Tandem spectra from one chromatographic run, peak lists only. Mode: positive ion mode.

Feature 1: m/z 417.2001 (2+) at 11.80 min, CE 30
ions <- data.frame(mz = c(473.1439, 385.0916, 325.6302, 325.1285, 303.1154, 206.5593, 206.0576, 184.0443, 133.0861, 89.0598),
  intensity = c(46, 79, 72, 230, 119, 196, 999, 233, 50, 132))

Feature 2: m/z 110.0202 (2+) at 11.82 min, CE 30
ions <- data.frame(mz = c(97.4281, 86.5470, 79.1275, 68.0946, 68.0904, 66.7385, 60.8231, 60.6129),
  intensity = c(719, 331, 265, 817, 999, 237, 284, 278))

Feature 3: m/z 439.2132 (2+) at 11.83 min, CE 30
ions <- data.frame(mz = c(429.1191, 385.0923, 347.1416, 325.6302, 325.1286, 206.5594, 206.0576, 184.0444, 133.0861, 89.0598),
  intensity = c(67, 101, 147, 83, 235, 212, 999, 217, 67, 183))

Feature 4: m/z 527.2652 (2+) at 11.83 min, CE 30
ions <- data.frame(mz = c(385.0922, 237.0761, 206.0578, 193.0497, 149.0235, 133.0860, 110.0363, 89.0599, 87.0443, 73.0290),
  intensity = c(336, 466, 258, 999, 400, 477, 669, 803, 220, 201))

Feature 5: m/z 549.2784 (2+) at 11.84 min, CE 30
ions <- data.frame(mz = c(435.7389, 429.1185, 385.0918, 237.0760, 206.0577, 193.0497, 149.0235, 133.0860, 110.0363, 89.0598),
  intensity = c(188, 312, 313, 478, 228, 999, 361, 359, 532, 584))

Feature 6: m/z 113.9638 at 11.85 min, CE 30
ions <- data.frame(mz = c(97.4225, 69.8288, 68.0173),
  intensity = c(333, 111, 999))

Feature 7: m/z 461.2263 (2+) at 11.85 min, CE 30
ions <- data.frame(mz = c(385.0922, 369.1545, 347.1418, 325.1289, 206.5595, 206.0577, 193.0497, 184.0444, 133.0860, 89.0598),
  intensity = c(139, 87, 206, 167, 227, 999, 87, 217, 110, 241))

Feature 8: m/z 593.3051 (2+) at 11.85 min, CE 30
ions <- data.frame(mz = c(429.1183, 385.0919, 237.0760, 206.0576, 193.0496, 149.0235, 133.0860, 110.0363, 89.0598, 87.0442),
  intensity = c(518, 400, 499, 408, 999, 391, 627, 642, 902, 249))

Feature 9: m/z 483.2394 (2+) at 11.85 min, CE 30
ions <- data.frame(mz = c(385.0920, 369.1546, 347.1418, 206.5593, 206.0576, 193.0496, 184.0443, 133.0860, 117.0910, 89.0598),
  intensity = c(157, 162, 127, 210, 999, 88, 249, 142, 131, 318))

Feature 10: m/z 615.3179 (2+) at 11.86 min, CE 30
ions <- data.frame(mz = c(429.1183, 385.0919, 237.0761, 206.0577, 193.0497, 149.0235, 133.0859, 110.0363, 89.0598, 87.0442),
  intensity = c(586, 375, 417, 512, 843, 344, 698, 637, 999, 295))

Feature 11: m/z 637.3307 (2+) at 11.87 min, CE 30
ions <- data.frame(mz = c(429.1182, 385.0919, 237.0760, 206.0576, 193.0496, 177.1122, 149.0235, 133.0859, 110.0363, 89.0598),
  intensity = c(568, 380, 363, 528, 749, 335, 326, 784, 581, 999))

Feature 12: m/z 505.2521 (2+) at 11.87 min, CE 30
ions <- data.frame(mz = c(399.6808, 391.1680, 385.0919, 369.1548, 347.1415, 206.5592, 206.0576, 184.0442, 133.0859, 89.0598),
  intensity = c(118, 146, 159, 164, 98, 196, 999, 259, 234, 420))

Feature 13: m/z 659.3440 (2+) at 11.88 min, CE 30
ions <- data.frame(mz = c(429.1181, 385.0916, 237.0759, 206.0575, 193.0496, 184.0443, 177.1122, 149.0235, 133.0859, 110.0363),
  intensity = c(630, 384, 368, 768, 747, 260, 451, 364, 999, 638))

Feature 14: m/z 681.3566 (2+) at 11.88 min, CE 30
ions <- data.frame(mz = c(429.1181, 385.0919, 237.0759, 206.0576, 193.0496, 184.0443, 177.1121, 149.0235, 133.0859, 110.0362),
  intensity = c(597, 392, 340, 680, 687, 239, 409, 364, 999, 599))

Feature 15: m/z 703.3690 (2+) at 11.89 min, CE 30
ions <- data.frame(mz = c(429.1183, 385.0918, 237.0760, 206.0576, 193.0496, 184.0444, 177.1122, 149.0235, 133.0859, 110.0363),
  intensity = c(535, 385, 330, 770, 657, 280, 450, 404, 999, 507))

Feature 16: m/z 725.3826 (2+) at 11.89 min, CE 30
ions <- data.frame(mz = c(429.1183, 385.0919, 237.0759, 206.0576, 193.0496, 184.0443, 177.1122, 149.0235, 133.0859, 110.0363),
  intensity = c(589, 476, 315, 719, 691, 261, 432, 376, 999, 494))

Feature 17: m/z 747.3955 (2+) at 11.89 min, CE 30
ions <- data.frame(mz = c(429.1183, 385.0919, 237.0760, 206.0576, 193.0496, 184.0444, 177.1122, 149.0235, 133.0859, 110.0363),
  intensity = c(615, 463, 309, 768, 608, 273, 422, 330, 999, 464))

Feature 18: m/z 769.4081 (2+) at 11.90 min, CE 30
ions <- data.frame(mz = c(429.1187, 385.0923, 237.0762, 206.0577, 193.0498, 184.0444, 177.1123, 149.0236, 133.0860, 110.0363),
  intensity = c(604, 535, 304, 781, 713, 327, 425, 378, 999, 415))

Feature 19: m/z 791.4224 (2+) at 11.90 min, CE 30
ions <- data.frame(mz = c(473.1449, 429.1187, 385.0922, 237.0762, 206.0577, 193.0498, 177.1123, 149.0236, 133.0860, 110.0363),
  intensity = c(259, 601, 471, 253, 757, 524, 422, 261, 999, 347))

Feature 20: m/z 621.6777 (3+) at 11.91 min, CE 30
ions <- data.frame(mz = c(429.1189, 385.0922, 237.0762, 206.5594, 206.0577, 193.0497, 184.0444, 177.1123, 149.0235, 133.0860),
  intensity = c(210, 252, 174, 212, 999, 390, 311, 270, 190, 522))

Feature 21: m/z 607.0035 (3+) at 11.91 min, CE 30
ions <- data.frame(mz = c(429.1186, 385.0921, 237.0762, 206.5594, 206.0577, 193.0497, 184.0444, 177.1123, 149.0236, 133.0860),
  intensity = c(181, 208, 144, 259, 999, 359, 302, 254, 190, 512))

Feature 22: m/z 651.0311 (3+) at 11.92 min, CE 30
ions <- data.frame(mz = c(429.1187, 385.0923, 237.0762, 221.1388, 206.5594, 206.0577, 193.0498, 184.0444, 177.1124, 149.0236),
  intensity = c(234, 272, 179, 146, 241, 999, 428, 342, 284, 198))

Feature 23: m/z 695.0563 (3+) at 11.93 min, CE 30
ions <- data.frame(mz = c(473.1448, 429.1188, 385.0923, 237.0762, 206.5594, 206.0578, 193.0498, 184.0445, 177.1124, 149.0237),
  intensity = c(129, 232, 270, 172, 244, 999, 354, 320, 285, 169))

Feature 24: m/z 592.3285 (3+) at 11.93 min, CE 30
ions <- data.frame(mz = c(429.1186, 385.0921, 206.5594, 206.0578, 193.0497, 184.0444, 177.1123, 162.0314, 149.0236, 133.0860),
  intensity = c(102, 172, 283, 999, 197, 288, 209, 101, 118, 421))

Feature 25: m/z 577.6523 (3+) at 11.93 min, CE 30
ions <- data.frame(mz = c(473.1452, 429.1188, 385.0922, 206.5593, 206.0577, 193.0497, 184.0444, 177.1122, 149.0235, 133.0859),
  intensity = c(101, 102, 173, 248, 999, 180, 282, 154, 112, 372))

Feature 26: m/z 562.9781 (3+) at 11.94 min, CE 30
ions <- data.frame(mz = c(429.1181, 385.0917, 206.5592, 206.0576, 193.0496, 184.0443, 177.1122, 162.0313, 149.0235, 133.0859),
  intensity = c(89, 157, 264, 999, 178, 295, 155, 100, 124, 358))

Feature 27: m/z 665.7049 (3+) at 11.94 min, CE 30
ions <- data.frame(mz = c(473.1452, 429.1188, 385.0923, 237.0761, 206.5594, 206.0578, 193.0498, 184.0444, 177.1123, 149.0236),
  intensity = c(116, 160, 228, 126, 244, 999, 290, 299, 239, 144))

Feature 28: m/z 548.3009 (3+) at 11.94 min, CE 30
ions <- data.frame(mz = c(473.1453, 429.1187, 385.0921, 206.5594, 206.0578, 193.0497, 184.0444, 177.1124, 162.0313, 133.0860),
  intensity = c(86, 86, 146, 234, 999, 143, 300, 173, 104, 354))

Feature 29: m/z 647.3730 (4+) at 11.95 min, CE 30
ions <- data.frame(mz = c(473.1449, 429.1186, 385.0922, 237.0762, 221.1388, 206.5594, 206.0577, 199.1255, 193.0497, 184.0444),
  intensity = c(98, 114, 174, 134, 165, 237, 999, 97, 260, 261))

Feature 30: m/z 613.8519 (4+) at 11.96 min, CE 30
ions <- data.frame(mz = c(473.1454, 429.1187, 385.0924, 237.0762, 221.1389, 206.5594, 206.0578, 193.0498, 184.0444, 177.1123),
  intensity = c(87, 108, 163, 93, 118, 223, 999, 225, 247, 267))

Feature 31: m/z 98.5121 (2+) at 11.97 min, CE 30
ions <- data.frame(mz = c(131.9744, 113.9638, 96.0093, 90.9477, 87.0041, 81.0701, 79.0544, 72.9376, 68.2020, 57.9355),
  intensity = c(390, 552, 333, 334, 999, 947, 274, 585, 423, 610))

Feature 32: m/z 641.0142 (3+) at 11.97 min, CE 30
ions <- data.frame(mz = c(429.1189, 385.0922, 221.1386, 206.5593, 206.0577, 193.0498, 184.0445, 177.1123, 149.0236, 133.0860),
  intensity = c(109, 167, 108, 241, 999, 266, 315, 253, 145, 466))

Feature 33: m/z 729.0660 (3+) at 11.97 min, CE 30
ions <- data.frame(mz = c(429.1187, 385.0923, 281.1025, 237.0761, 221.1388, 206.5595, 206.0578, 193.0499, 184.0444, 177.1123),
  intensity = c(164, 244, 132, 192, 170, 229, 999, 385, 311, 355))

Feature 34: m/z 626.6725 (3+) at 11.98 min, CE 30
ions <- data.frame(mz = c(385.0921, 237.0763, 221.1390, 206.5595, 206.0577, 193.0497, 184.0444, 177.1122, 149.0237, 133.0860),
  intensity = c(193, 128, 124, 233, 999, 318, 331, 338, 170, 601))

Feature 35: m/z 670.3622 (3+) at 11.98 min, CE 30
ions <- data.frame(mz = c(385.0922, 237.0762, 221.1388, 206.5594, 206.0577, 193.0497, 184.0444, 177.1123, 162.0313, 149.0236),
  intensity = c(194, 197, 164, 222, 999, 383, 373, 377, 138, 220))

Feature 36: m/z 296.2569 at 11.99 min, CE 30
ions <- data.frame(mz = c(296.2564, 278.2488, 199.1713, 95.0854, 93.0700, 89.0722, 89.0600, 81.0706, 67.0548, 60.0451),
  intensity = c(999, 12, 5, 8, 9, 6, 12, 8, 10, 12))

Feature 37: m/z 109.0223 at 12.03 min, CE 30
ions <- data.frame(mz = c(77.0724, 68.2081, 54.7126, 53.8065),
  intensity = c(172, 999, 143, 151))

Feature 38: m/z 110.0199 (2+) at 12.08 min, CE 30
ions <- data.frame(mz = c(214.6839, 192.0477, 166.5392, 143.3141, 136.2596, 127.9000, 105.4051, 97.4256, 90.2188, 55.5940),
  intensity = c(733, 863, 698, 824, 756, 680, 685, 999, 806, 877))

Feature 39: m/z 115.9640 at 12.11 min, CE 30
ions <- data.frame(mz = c(97.4250, 93.0788, 79.7402, 73.7134, 72.6909, 68.3338, 68.2701, 55.3160),
  intensity = c(523, 253, 269, 264, 229, 999, 220, 257))

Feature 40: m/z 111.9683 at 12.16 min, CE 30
ions <- data.frame(mz = c(96.4180, 88.5073, 87.7532, 76.1716, 75.1706, 74.3110, 60.9517, 51.0703),
  intensity = c(775, 797, 917, 778, 754, 858, 999, 743))

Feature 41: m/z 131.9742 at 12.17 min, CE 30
ions <- data.frame(mz = c(131.9742, 115.9645, 113.0854, 98.0076, 97.0096, 88.0044, 86.0967, 70.0006),
  intensity = c(324, 365, 234, 316, 999, 791, 250, 308))

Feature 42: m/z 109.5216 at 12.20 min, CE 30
ions <- data.frame(mz = c(97.4246, 70.4236, 70.2141, 66.3650, 60.9148, 54.7590),
  intensity = c(693, 999, 641, 541, 532, 511))

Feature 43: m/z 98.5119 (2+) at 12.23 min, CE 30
ions <- data.frame(mz = c(131.9741, 116.9721, 113.9635, 90.9477, 87.0041, 81.0700, 79.0545, 72.9376, 57.9354, 56.9429),
  intensity = c(194, 131, 441, 246, 392, 593, 203, 999, 251, 504))

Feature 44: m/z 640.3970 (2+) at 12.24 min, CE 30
ions <- data.frame(mz = c(871.5015, 853.4917, 835.4805, 445.2035, 427.1931, 409.1825, 407.1663, 373.2739, 356.2668, 355.2633),
  intensity = c(317, 202, 161, 132, 285, 402, 118, 453, 178, 999))

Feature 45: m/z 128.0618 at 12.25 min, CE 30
ions <- data.frame(mz = c(117.6499, 97.4233, 70.2194, 69.0974, 69.0939, 60.2253, 50.2295, 50.0682),
  intensity = c(441, 856, 496, 999, 793, 446, 461, 437))

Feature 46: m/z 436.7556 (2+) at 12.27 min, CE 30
ions <- data.frame(mz = c(481.2249, 463.2137, 445.2038, 428.1959, 427.1934, 410.1867, 409.1825, 407.1667, 356.2669, 355.2633),
  intensity = c(83, 185, 155, 79, 257, 120, 356, 84, 294, 999))

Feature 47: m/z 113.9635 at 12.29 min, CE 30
ions <- data.frame(mz = c(97.9644, 97.4280, 97.4212, 56.6702),
  intensity = c(276, 999, 684, 307))

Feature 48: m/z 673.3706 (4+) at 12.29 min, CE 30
ions <- data.frame(mz = c(429.1188, 385.0921, 302.5807, 302.0789, 281.1021, 237.0764, 221.1388, 206.5594, 206.0578, 193.0497),
  intensity = c(124, 226, 336, 999, 136, 218, 148, 183, 702, 570))

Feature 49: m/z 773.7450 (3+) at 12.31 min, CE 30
ions <- data.frame(mz = c(621.1605, 577.1346, 429.1183, 385.0920, 302.5806, 302.0788, 237.0760, 206.0576, 193.0497, 177.1122),
  intensity = c(242, 204, 189, 267, 363, 999, 325, 583, 820, 347))

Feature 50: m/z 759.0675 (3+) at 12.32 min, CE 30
ions <- data.frame(mz = c(621.1602, 577.1342, 385.0919, 302.5806, 302.0788, 237.0760, 206.0577, 193.0496, 184.0443, 177.1122),
  intensity = c(181, 168, 263, 338, 999, 329, 574, 809, 195, 299))

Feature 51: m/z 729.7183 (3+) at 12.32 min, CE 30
ions <- data.frame(mz = c(577.1342, 429.1189, 385.0920, 302.5806, 302.0788, 237.0760, 206.0576, 193.0496, 184.0443, 177.1122),
  intensity = c(158, 155, 269, 321, 999, 305, 567, 803, 223, 258))

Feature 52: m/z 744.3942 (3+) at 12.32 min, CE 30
ions <- data.frame(mz = c(621.1603, 429.1187, 385.0921, 302.5807, 302.0790, 237.0762, 206.0578, 193.0497, 184.0444, 177.1123),
  intensity = c(169, 184, 313, 349, 999, 342, 622, 850, 203, 300))

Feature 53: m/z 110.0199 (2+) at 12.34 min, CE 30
ions <- data.frame(mz = c(212.0952, 160.8632, 107.4992, 97.4255, 60.7353, 60.3474),
  intensity = c(166, 132, 126, 999, 122, 120))

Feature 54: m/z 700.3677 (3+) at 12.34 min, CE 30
ions <- data.frame(mz = c(429.1184, 385.0923, 302.5805, 302.0788, 237.0760, 206.0575, 193.0496, 184.0443, 177.1121, 149.0234),
  intensity = c(253, 288, 338, 999, 643, 626, 798, 251, 325, 469))

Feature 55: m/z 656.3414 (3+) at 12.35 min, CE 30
ions <- data.frame(mz = c(385.0921, 302.5807, 302.0790, 280.0656, 237.0760, 206.0577, 193.0497, 184.0445, 177.1123, 149.0236),
  intensity = c(175, 334, 999, 111, 161, 486, 486, 188, 236, 273))

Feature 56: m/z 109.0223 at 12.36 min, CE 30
ions <- data.frame(mz = c(99.7591, 84.4995, 70.5908, 70.0804, 58.9085),
  intensity = c(627, 560, 617, 999, 615))

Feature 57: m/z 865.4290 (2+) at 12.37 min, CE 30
ions <- data.frame(mz = c(865.4293, 621.1611, 302.5806, 302.0790, 237.0762, 206.0577, 193.0497, 177.1123, 149.0235, 133.0860),
  intensity = c(350, 395, 378, 999, 304, 452, 801, 300, 660, 760))

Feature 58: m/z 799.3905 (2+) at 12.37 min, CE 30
ions <- data.frame(mz = c(621.1608, 577.1349, 385.0919, 302.0789, 237.0761, 206.0577, 193.0497, 177.1123, 149.0235, 133.0860),
  intensity = c(445, 311, 287, 999, 375, 430, 905, 306, 693, 806))

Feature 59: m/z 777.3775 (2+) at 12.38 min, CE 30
ions <- data.frame(mz = c(621.1606, 302.5804, 302.0787, 237.0758, 206.0576, 193.0496, 177.1121, 149.0234, 133.0859, 110.0362),
  intensity = c(317, 296, 999, 300, 460, 776, 300, 622, 767, 279))

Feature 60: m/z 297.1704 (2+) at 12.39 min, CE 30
ions <- data.frame(mz = c(344.1724, 303.1705, 234.6284, 180.1018, 166.0863, 154.0757, 131.0729, 126.0913, 125.0836, 124.0756),
  intensity = c(127, 151, 393, 824, 999, 442, 226, 457, 175, 134))

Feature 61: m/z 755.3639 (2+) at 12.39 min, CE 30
ions <- data.frame(mz = c(621.1603, 385.0917, 302.5804, 302.0786, 237.0759, 206.0576, 193.0495, 177.1120, 149.0234, 133.0858),
  intensity = c(337, 238, 260, 999, 300, 475, 842, 264, 619, 645))

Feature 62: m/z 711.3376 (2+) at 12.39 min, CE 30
ions <- data.frame(mz = c(621.1605, 385.0919, 302.5805, 302.0788, 237.0760, 206.0576, 193.0496, 149.0235, 133.0859, 110.0363),
  intensity = c(250, 292, 247, 999, 333, 507, 947, 613, 583, 286))

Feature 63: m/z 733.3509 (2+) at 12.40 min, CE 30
ions <- data.frame(mz = c(621.1606, 302.5806, 302.0788, 237.0759, 206.0576, 193.0496, 177.1121, 149.0234, 133.0859, 110.0363),
  intensity = c(211, 248, 999, 235, 395, 640, 228, 401, 580, 221))

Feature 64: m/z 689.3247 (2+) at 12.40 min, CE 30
ions <- data.frame(mz = c(621.1604, 385.0917, 302.5804, 302.0787, 237.0759, 206.0576, 193.0495, 149.0234, 133.0859, 110.0362),
  intensity = c(223, 258, 218, 850, 336, 484, 999, 585, 494, 236))

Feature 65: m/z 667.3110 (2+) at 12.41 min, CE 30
ions <- data.frame(mz = c(385.0919, 302.5806, 302.0789, 237.0760, 206.0577, 193.0497, 177.1123, 149.0235, 133.0860, 110.0363),
  intensity = c(254, 269, 999, 291, 461, 784, 181, 480, 502, 214))

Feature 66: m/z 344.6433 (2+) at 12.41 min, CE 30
ions <- data.frame(mz = c(386.1162, 364.1028, 363.1002, 319.1108, 304.1733, 303.1704, 181.1053, 180.1018, 166.0862, 124.0757),
  intensity = c(107, 91, 527, 140, 67, 471, 92, 999, 79, 126))

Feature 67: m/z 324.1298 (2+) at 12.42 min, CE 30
ions <- data.frame(mz = c(386.1169, 364.1037, 363.1005, 345.0898, 319.1108, 303.1706, 181.1053, 180.1020, 166.0863, 124.0757),
  intensity = c(76, 65, 345, 160, 123, 254, 95, 999, 75, 139))

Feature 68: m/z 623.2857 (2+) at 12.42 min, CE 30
ions <- data.frame(mz = c(517.7156, 302.5808, 302.0789, 237.0760, 206.0577, 193.0497, 149.0235, 133.0860, 110.0363, 89.0598),
  intensity = c(121, 240, 999, 130, 313, 420, 262, 289, 115, 417))

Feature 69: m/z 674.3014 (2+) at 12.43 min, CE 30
ions <- data.frame(mz = c(302.5807, 302.0789, 237.0762, 206.0578, 193.0497, 177.1122, 149.0235, 133.0860, 110.0363, 103.0390),
  intensity = c(264, 999, 199, 481, 586, 209, 382, 495, 259, 267))

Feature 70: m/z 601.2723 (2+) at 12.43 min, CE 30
ions <- data.frame(mz = c(495.7023, 473.6891, 302.5805, 302.0789, 280.0657, 206.0577, 193.0497, 149.0234, 133.0860, 89.0598),
  intensity = c(106, 97, 236, 999, 116, 193, 180, 138, 175, 280))

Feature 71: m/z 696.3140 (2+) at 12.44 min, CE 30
ions <- data.frame(mz = c(302.5805, 302.0788, 237.0761, 206.0578, 193.0496, 177.1123, 149.0235, 133.0859, 110.0363, 103.0390),
  intensity = c(227, 999, 246, 486, 638, 284, 394, 674, 338, 271))

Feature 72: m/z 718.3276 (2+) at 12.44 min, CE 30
ions <- data.frame(mz = c(302.5804, 302.0789, 237.0760, 206.0577, 193.0497, 177.1123, 149.0236, 133.0860, 110.0363, 103.0390),
  intensity = c(298, 999, 292, 752, 801, 390, 539, 930, 462, 363))

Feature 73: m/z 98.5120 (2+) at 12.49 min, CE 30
ions <- data.frame(mz = c(131.9742, 113.9637, 98.5121, 90.9478, 87.0042, 81.0702, 72.9376, 67.9682, 57.9354, 56.9428),
  intensity = c(380, 751, 311, 343, 999, 337, 989, 567, 990, 651))

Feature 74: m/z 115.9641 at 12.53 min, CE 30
ions <- data.frame(mz = c(99.0951, 97.4234, 90.9039, 87.8106, 78.3841, 70.9429, 68.5690, 68.5653),
  intensity = c(382, 977, 440, 358, 388, 374, 941, 999))

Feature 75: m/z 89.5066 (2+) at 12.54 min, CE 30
ions <- data.frame(mz = c(154.9903, 131.9742, 113.9637, 108.9583, 98.5121, 96.0093, 87.0042, 77.9991, 72.9376, 55.9351),
  intensity = c(146, 589, 999, 120, 227, 129, 818, 58, 254, 52))

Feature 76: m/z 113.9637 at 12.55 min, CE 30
ions <- data.frame(mz = c(97.4230, 68.4850, 61.9810, 55.6318, 54.1759, 50.8009),
  intensity = c(364, 999, 225, 174, 203, 173))

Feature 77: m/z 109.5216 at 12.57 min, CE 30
ions <- data.frame(mz = c(97.4222, 94.1049, 69.3476, 69.3441, 65.9602, 62.0664, 61.3078, 51.7253),
  intensity = c(489, 379, 824, 999, 428, 454, 436, 348))

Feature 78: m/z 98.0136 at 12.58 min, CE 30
ions <- data.frame(mz = c(96.0094, 90.9477, 87.0042, 81.0703, 77.9991, 72.9377, 71.9298, 57.9355, 56.9429, 55.9350),
  intensity = c(152, 262, 762, 82, 74, 999, 75, 336, 617, 166))

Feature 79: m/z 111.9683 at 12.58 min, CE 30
ions <- data.frame(mz = c(93.9984, 70.0678),
  intensity = c(552, 999))

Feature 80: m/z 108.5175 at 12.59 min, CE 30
ions <- data.frame(mz = c(97.4248, 82.2285, 70.5866, 68.2673, 63.8472),
  intensity = c(432, 153, 146, 999, 185))

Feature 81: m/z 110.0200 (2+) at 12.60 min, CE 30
ions <- data.frame(mz = c(220.2894, 211.5721, 125.1166, 103.8890, 97.4249, 67.9989, 59.5602, 58.9343, 55.8249, 54.3395),
  intensity = c(133, 127, 107, 116, 528, 999, 109, 125, 115, 100))

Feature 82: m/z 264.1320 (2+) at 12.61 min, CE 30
ions <- data.frame(mz = c(337.2522, 246.1214, 234.6139, 226.1095, 225.6083, 223.1057, 214.6018, 214.1004, 131.9742, 113.9637),
  intensity = c(267, 292, 779, 267, 937, 812, 310, 999, 418, 669))

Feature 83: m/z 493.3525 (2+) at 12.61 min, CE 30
ions <- data.frame(mz = c(794.5428, 736.5040, 678.4658, 620.4216, 233.1747, 175.1329, 133.0862, 117.0910, 89.0598, 87.0442),
  intensity = c(142, 199, 209, 98, 115, 306, 235, 999, 404, 152))

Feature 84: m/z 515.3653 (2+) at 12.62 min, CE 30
ions <- data.frame(mz = c(838.5746, 780.5309, 722.4924, 193.0499, 175.1329, 133.0858, 117.0910, 101.0597, 89.0598, 87.0441),
  intensity = c(121, 177, 180, 124, 344, 377, 999, 267, 548, 256))

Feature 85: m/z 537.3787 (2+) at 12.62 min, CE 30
ions <- data.frame(mz = c(824.5571, 766.5168, 193.0488, 175.1330, 133.0859, 117.0910, 110.0362, 101.0599, 89.0598, 87.0443),
  intensity = c(185, 191, 216, 337, 470, 999, 188, 253, 822, 401))

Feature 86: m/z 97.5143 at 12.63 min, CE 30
ions <- data.frame(mz = c(96.0094, 90.9477, 87.0042, 86.0066, 72.9376, 71.9299, 57.9354, 56.9429, 55.9351, 55.0550),
  intensity = c(122, 435, 578, 50, 999, 39, 103, 557, 478, 61))

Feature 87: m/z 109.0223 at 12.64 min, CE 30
ions <- data.frame(mz = c(89.8375, 89.0110, 70.6311, 66.4955, 62.6334, 54.9064),
  intensity = c(907, 928, 999, 852, 855, 860))

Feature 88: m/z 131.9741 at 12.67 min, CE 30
ions <- data.frame(mz = c(115.9643, 112.1312, 111.0203, 107.0123, 98.0073, 97.0097, 90.9479, 89.0022, 88.0045, 72.9377),
  intensity = c(172, 111, 156, 107, 297, 999, 133, 176, 734, 117))

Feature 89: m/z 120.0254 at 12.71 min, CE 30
ions <- data.frame(mz = c(88.1232, 87.6985, 86.2346, 72.5682, 72.3060, 70.0400, 63.1126, 60.6934),
  intensity = c(484, 494, 527, 499, 549, 999, 485, 543))

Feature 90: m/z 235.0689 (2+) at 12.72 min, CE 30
ions <- data.frame(mz = c(249.0209, 225.0211, 209.0265, 207.0105, 144.9583, 136.0839, 135.0804, 119.0856, 108.0889, 107.0856),
  intensity = c(133, 242, 78, 198, 113, 88, 999, 68, 65, 917))

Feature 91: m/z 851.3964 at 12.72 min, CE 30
ions <- data.frame(mz = c(438.1971, 437.1936, 89.0598),
  intensity = c(187, 999, 13))

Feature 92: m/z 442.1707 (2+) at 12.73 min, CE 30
ions <- data.frame(mz = c(469.1313, 335.0578, 308.0985, 281.1387, 241.5632, 241.0616, 225.0211, 135.0804, 119.0856, 107.0856),
  intensity = c(109, 99, 246, 99, 115, 453, 134, 756, 999, 178))

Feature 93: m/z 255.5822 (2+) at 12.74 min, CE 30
ions <- data.frame(mz = c(249.0209, 225.0212, 209.0267, 207.0106, 200.9845, 144.9584, 136.0839, 135.0804, 119.0856, 107.0856),
  intensity = c(131, 177, 51, 144, 53, 79, 89, 999, 66, 608))

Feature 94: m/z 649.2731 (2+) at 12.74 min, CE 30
ions <- data.frame(mz = c(883.3363, 469.1313, 415.2117, 375.1355, 308.0985, 225.0214, 207.0108, 135.0805, 119.0857, 107.0857),
  intensity = c(176, 113, 88, 92, 145, 112, 79, 341, 999, 93))

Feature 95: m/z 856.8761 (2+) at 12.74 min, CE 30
ions <- data.frame(mz = c(884.3386, 883.3360, 487.1421, 469.1314, 415.2120, 375.1355, 225.0213, 193.0497, 135.0805, 119.0857),
  intensity = c(152, 346, 102, 153, 231, 131, 119, 92, 300, 999))

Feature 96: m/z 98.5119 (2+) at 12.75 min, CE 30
ions <- data.frame(mz = c(131.9743, 113.9638, 97.0097, 90.9477, 87.0043, 81.0702, 72.9376, 68.1815, 57.9355, 56.9429),
  intensity = c(323, 596, 242, 295, 574, 338, 999, 430, 840, 513))

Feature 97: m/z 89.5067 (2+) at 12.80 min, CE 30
ions <- data.frame(mz = c(154.9903, 131.9743, 115.9641, 113.9638, 108.9584, 98.5121, 96.0094, 87.0042, 77.9991, 72.9376),
  intensity = c(151, 563, 51, 999, 121, 213, 133, 800, 62, 254))

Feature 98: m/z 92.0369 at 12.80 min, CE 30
ions <- data.frame(mz = c(90.0007, 89.0021, 59.9310, 52.0189),
  intensity = c(93, 999, 319, 304))

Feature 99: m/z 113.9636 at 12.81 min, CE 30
ions <- data.frame(mz = c(97.4231, 92.3072, 91.7284, 70.4512, 68.5023, 68.4983, 61.1500),
  intensity = c(699, 270, 279, 310, 648, 999, 250))

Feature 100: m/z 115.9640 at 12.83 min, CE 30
ions <- data.frame(mz = c(97.4235, 86.3231, 85.4989, 67.8731, 67.8690, 51.9335),
  intensity = c(860, 219, 259, 799, 999, 182))

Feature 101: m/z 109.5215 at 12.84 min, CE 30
ions <- data.frame(mz = c(94.4569, 61.1932),
  intensity = c(999, 845))

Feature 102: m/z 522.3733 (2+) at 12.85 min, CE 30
ions <- data.frame(mz = c(852.5892, 794.5483, 736.5045, 678.4636, 175.1330, 133.0861, 117.0910, 101.0597, 89.0598, 87.0442),
  intensity = c(123, 193, 159, 134, 310, 205, 999, 122, 356, 191))

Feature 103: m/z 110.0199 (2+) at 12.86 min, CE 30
ions <- data.frame(mz = c(206.8311, 202.5664, 192.6842, 188.0479, 135.3724, 91.5533, 80.0171, 69.7330),
  intensity = c(866, 744, 752, 690, 740, 999, 759, 686))

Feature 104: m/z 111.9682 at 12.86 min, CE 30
ions <- data.frame(mz = c(97.4284, 97.4230, 78.2374, 68.1996, 66.4569, 58.0890),
  intensity = c(154, 383, 187, 999, 145, 143))

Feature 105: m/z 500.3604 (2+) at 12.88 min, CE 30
ions <- data.frame(mz = c(808.5627, 750.5199, 692.4796, 175.1330, 133.0858, 117.0910, 115.0754, 101.0598, 89.0598, 87.0443),
  intensity = c(118, 166, 181, 305, 200, 999, 120, 164, 301, 224))

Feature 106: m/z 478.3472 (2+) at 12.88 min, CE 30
ions <- data.frame(mz = c(764.5394, 706.4945, 648.4532, 233.1751, 175.1330, 133.0858, 117.0910, 101.0599, 89.0599, 87.0443),
  intensity = c(147, 226, 197, 115, 342, 134, 999, 103, 209, 166))

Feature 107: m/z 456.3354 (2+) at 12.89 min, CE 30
ions <- data.frame(mz = c(720.5125, 662.4694, 604.4273, 175.1329, 133.0859, 117.0911, 102.0631, 101.0598, 89.0598, 87.0442),
  intensity = c(149, 197, 113, 391, 184, 999, 198, 637, 204, 193))

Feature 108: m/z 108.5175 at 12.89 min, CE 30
ions <- data.frame(mz = c(101.3835, 70.1571, 69.3113, 65.8446, 55.5698, 52.1467),
  intensity = c(454, 999, 459, 416, 450, 493))

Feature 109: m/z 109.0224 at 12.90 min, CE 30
ions <- data.frame(mz = c(97.4234, 68.9516, 50.2024),
  intensity = c(428, 999, 329))

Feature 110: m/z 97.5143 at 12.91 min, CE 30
ions <- data.frame(mz = c(96.0095, 90.9478, 87.0042, 86.0069, 72.9377, 65.9604, 57.9355, 56.9429, 55.9351, 55.0550),
  intensity = c(102, 359, 350, 41, 999, 35, 89, 570, 424, 61))

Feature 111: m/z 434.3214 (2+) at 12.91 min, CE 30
ions <- data.frame(mz = c(618.4434, 416.3243, 233.1751, 175.1329, 120.0890, 119.0856, 117.0910, 89.0598, 87.0444, 68.1263),
  intensity = c(113, 122, 113, 352, 175, 339, 999, 229, 157, 186))

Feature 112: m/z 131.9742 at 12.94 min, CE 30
ions <- data.frame(mz = c(121.9671, 115.9641, 111.0209, 106.0147, 98.0074, 97.0095, 89.0022, 88.0044, 72.9375, 64.0275),
  intensity = c(96, 231, 131, 108, 420, 979, 315, 999, 98, 98))

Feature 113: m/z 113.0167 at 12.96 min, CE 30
ions <- data.frame(mz = c(97.4257, 69.4988, 66.7461, 63.4260),
  intensity = c(558, 999, 519, 419))

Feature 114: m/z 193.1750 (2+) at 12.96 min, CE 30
ions <- data.frame(mz = c(190.6856, 179.1777, 170.6739, 170.1724, 86.0967, 85.1016, 85.0844, 84.0811, 71.0861, 57.0706),
  intensity = c(62, 45, 192, 902, 102, 41, 45, 999, 119, 268))

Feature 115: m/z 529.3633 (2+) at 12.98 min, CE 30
ions <- data.frame(mz = c(766.5113, 708.4731, 529.3613, 177.1122, 175.1335, 133.0859, 117.0910, 101.0597, 89.0598, 87.0442),
  intensity = c(56, 51, 77, 43, 63, 96, 142, 999, 170, 58))

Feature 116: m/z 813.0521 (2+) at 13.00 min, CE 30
ions <- data.frame(mz = c(821.5016, 803.4913, 785.4805, 447.2199, 429.2091, 412.2018, 411.1986, 409.1825, 358.2826, 357.2793),
  intensity = c(79, 139, 79, 210, 282, 107, 458, 79, 225, 999))

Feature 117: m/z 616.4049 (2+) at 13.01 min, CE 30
ions <- data.frame(mz = c(803.4908, 785.4795, 447.2198, 429.2090, 412.2015, 411.1987, 409.1822, 358.2827, 357.2793, 101.0598),
  intensity = c(123, 74, 233, 295, 81, 452, 81, 183, 999, 97))

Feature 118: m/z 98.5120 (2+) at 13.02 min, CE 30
ions <- data.frame(mz = c(131.9745, 113.9638, 98.5125, 97.0098, 90.9475, 87.0043, 81.0702, 72.9377, 57.9355, 56.9429),
  intensity = c(252, 383, 203, 162, 280, 419, 438, 999, 770, 622))

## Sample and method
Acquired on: Thermo Scientific Q Exactive Plus
MassIVE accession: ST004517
